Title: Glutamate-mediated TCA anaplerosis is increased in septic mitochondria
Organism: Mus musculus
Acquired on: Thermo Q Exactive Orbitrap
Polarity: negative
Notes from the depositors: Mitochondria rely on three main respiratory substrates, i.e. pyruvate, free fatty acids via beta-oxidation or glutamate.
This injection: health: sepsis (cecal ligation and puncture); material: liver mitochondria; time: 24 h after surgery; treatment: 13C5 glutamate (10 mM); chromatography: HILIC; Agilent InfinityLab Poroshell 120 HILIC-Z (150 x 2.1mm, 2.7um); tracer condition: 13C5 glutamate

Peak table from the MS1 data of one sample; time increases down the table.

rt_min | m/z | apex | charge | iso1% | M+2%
3.69 | 208.051 | 2.5e5 | - | - | -
3.70 | 140.108 | 7.0e5 | - | - | -
3.71 | 208.057 | 7.5e5 | - | - | -
3.71 | 127.015 | 5.5e5 | - | - | -
3.71 | 114.056 | 5.0e5 | 1 | 11 | -
3.71 | 93.973 | 3.8e5 | - | - | -
3.72 | 208.061 | 4.1e6 | - | - | -
3.72 | 211.065 | 1.6e6 | - | - | -
3.72 | 79.958 | 6.4e5 | - | - | -
3.72 | 122.025 | 5.6e5 | - | - | -
3.72 | 121.030 | 5.5e5 | - | - | -
3.72 | 146.025 | 2.9e5 | - | - | -
3.73 | 148.041 | 8.7e5 | - | - | -
3.76 | 159.103 | 5.9e5 | - | - | -
3.76 | 292.043 | 3.5e5 | - | - | -
3.76 | 417.127 | 2.6e5 | - | - | -
3.77 | 439.121 | 4.2e6 | - | - | -
3.77 | 146.025 | 3.6e5 | - | - | -
3.79 | 210.065 | 2.6e5 | - | - | -
3.79 | 156.013 | 6.9e5 | 1 | 10 | -
3.79 | 417.124 | 2.2e5 | - | - | -
3.80 | 148.041 | 8.0e5 | - | - | -
3.80 | 140.108 | 6.8e5 | - | - | -
3.80 | 134.048 | 5.4e5 | - | - | -
3.80 | 208.053 | 3.6e5 | 3 | 26 | -
3.80 | 208.081 | 3.0e5 | - | - | -
3.81 | 94.030 | 6.0e5 | 1 | 9 | -
3.81 | 121.030 | 5.9e5 | - | - | -
3.81 | 208.145 | 4.5e5 | - | - | -
3.82 | 307.991 | 4.5e5 | 1 | 17 | -
3.82 | 208.047 | 3.6e5 | - | - | -
3.83 | 235.076 | 2.3e5 | - | - | -
3.84 | 105.038 | 5.6e5 | - | - | -
3.84 | 206.050 | 5.5e5 | - | - | -
3.84 | 207.985 | 3.7e5 | 1 | 18 | -
3.85 | 211.065 | 2.1e6 | - | - | -
3.85 | 147.020 | 3.1e5 | - | - | -
3.86 | 208.034 | 3.1e5 | - | - | -
3.87 | 148.041 | 8.0e5 | - | - | -
3.87 | 222.045 | 4.4e5 | - | - | -
